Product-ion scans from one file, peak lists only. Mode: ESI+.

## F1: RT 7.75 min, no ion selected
278.06	100
278.31	71
259.98	43
277.21	43
278.80	43
277.39	33
193.10	19
202.90	19
228.50	19
243.10	19

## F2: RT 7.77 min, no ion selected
278.19	100
277.94	66
276.96	41
259.96	38
276.84	38
260.20	21
277.16	21
231.40	17
277.49	17
278.70	14

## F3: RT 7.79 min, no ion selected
278.16	100
277.37	41
277.81	41
214.20	30
277.12	30
276.84	25
259.90	20
278.45	18
279.02	16
260.21	14

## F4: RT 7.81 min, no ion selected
278.05	100
277.85	65
277.10	53
277.29	38
278.45	38
260.12	29
276.83	29
261.20	18
279.50	18
279.16	15

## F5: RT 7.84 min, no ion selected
278.02	100
278.29	56
277.30	44
261.37	25
277.06	23
260.33	19
259.90	17
276.70	15
260.97	12
206.30	10

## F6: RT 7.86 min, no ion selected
260.25	100
277.26	76
278.13	76
277.98	68
277.15	60
276.94	32
279.20	32
194.40	20
225.16	16
243.20	16

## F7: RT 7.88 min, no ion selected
278.11	100
277.00	49
194.10	30
277.74	30
260.86	27
225.30	22
259.90	22
279.25	19
280.10	19
260.25	16

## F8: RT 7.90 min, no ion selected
278.30	100
277.95	68
260.95	42
277.00	32
277.69	32
260.43	26
243.12	21
243.40	21
261.24	21
193.30	16

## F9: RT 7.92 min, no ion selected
260.90	100
278.04	73
278.23	60
261.10	33
276.96	33
277.54	33
224.83	27
243.18	27
277.34	27
202.10	20

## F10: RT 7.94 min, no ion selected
277.99	100
278.11	100
278.50	88
339.97	75
208.60	50
242.80	50
249.80	50
277.37	50
193.00	38
208.20	38

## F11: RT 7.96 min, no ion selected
261.00	100
278.10	62
277.07	50
185.30	38
197.30	38
236.40	38
242.50	38
243.40	38
261.30	38
266.50	38

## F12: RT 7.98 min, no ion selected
325.00	100
200.30	86
307.60	86
197.10	71
243.00	71
202.00	57
264.03	57
309.26	57
340.33	57
360.50	57

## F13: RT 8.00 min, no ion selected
208.70	100
242.57	56
307.40	56
339.86	56
340.10	56
242.96	44
307.75	44
188.24	33
194.30	33
211.46	33

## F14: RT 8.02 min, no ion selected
307.50	100
243.10	75
307.23	75
211.37	50
308.47	50
194.20	38
208.30	38
242.60	38
277.76	38
278.14	38

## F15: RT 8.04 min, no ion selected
307.40	100
307.57	71
306.96	64
307.90	64
208.10	57
308.12	43
217.20	36
243.20	36
309.30	36
242.40	29

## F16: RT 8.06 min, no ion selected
243.30	100
307.36	100
307.10	92
307.60	75
242.84	50
307.76	42
339.97	42
243.70	33
276.80	33
306.95	33

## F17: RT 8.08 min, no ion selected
307.96	100
307.09	20
307.54	19
243.10	11
207.90	9
243.40	7
308.69	7
194.34	6
306.30	6
339.70	6

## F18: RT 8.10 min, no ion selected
242.45	100
307.56	31
307.16	26
208.10	19
307.94	19
308.11	19
261.33	17
185.50	12
192.00	10
202.00	10

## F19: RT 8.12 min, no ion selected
307.30	100
307.83	71
307.13	59
307.54	47
275.80	35
279.00	35
308.20	35
351.10	35
185.20	24
242.52	24

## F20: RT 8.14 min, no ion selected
307.74	100
307.38	17
306.90	12
306.30	6
307.15	6
235.10	5
243.50	5
278.37	5
298.50	5
306.10	5

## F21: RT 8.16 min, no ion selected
307.26	100
307.70	88
242.77	62
306.30	50
307.90	50
349.83	50
185.20	38
187.20	38
194.86	38
196.10	38

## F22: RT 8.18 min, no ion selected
306.70	100
279.24	71
243.30	62
243.00	19
247.70	19
261.20	19
307.98	19
198.50	14
262.30	14
315.80	14

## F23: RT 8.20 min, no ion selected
307.80	100
194.05	7
202.00	7
207.90	7
211.30	7
270.30	7
278.70	7
309.10	7
382.60	7
188.15	5

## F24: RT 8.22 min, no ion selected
194.20	100
260.76	100
211.07	80
253.33	80
307.46	80
308.77	80
196.30	60
264.14	60
298.80	60
306.20	60

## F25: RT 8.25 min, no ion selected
194.17	100
249.90	100
211.60	80
194.70	60
196.10	60
208.50	60
227.90	60
258.10	60
277.80	60
280.80	60

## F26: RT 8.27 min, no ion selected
213.30	100
263.10	80
234.00	60
261.40	60
270.50	60
305.00	60
363.90	60
185.80	40
186.90	40
194.00	40

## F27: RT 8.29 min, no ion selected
307.73	100
193.96	38
229.50	38
242.56	38
245.40	38
266.20	38
309.30	38
358.60	38
196.40	25
218.90	25

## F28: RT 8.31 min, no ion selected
194.43	100
231.00	100
259.40	100
337.37	100
205.26	75
230.30	75
253.00	75
275.14	75
292.30	75
360.40	75

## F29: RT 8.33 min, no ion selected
196.50	100
193.90	75
255.40	75
266.20	75
188.30	50
197.00	50
204.30	50
207.90	50
208.30	50
227.20	50

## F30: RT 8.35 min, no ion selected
194.30	100
281.40	75
307.90	75
366.00	75
194.70	50
202.90	50
208.20	50
208.60	50
209.20	50
211.17	50

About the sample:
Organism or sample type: Homo sapiens
Mass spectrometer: ABI Sciex 5500 QTrap
This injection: dose: 500 nM; strain: BT-474; method: HILIC, ZIC-HILIC, triple-quadrupole precursor ion scan m/z 85; material: breast cancer cells; time: 24 h; medium: RPMI-1640 with 10% dialyzed FBS
Title: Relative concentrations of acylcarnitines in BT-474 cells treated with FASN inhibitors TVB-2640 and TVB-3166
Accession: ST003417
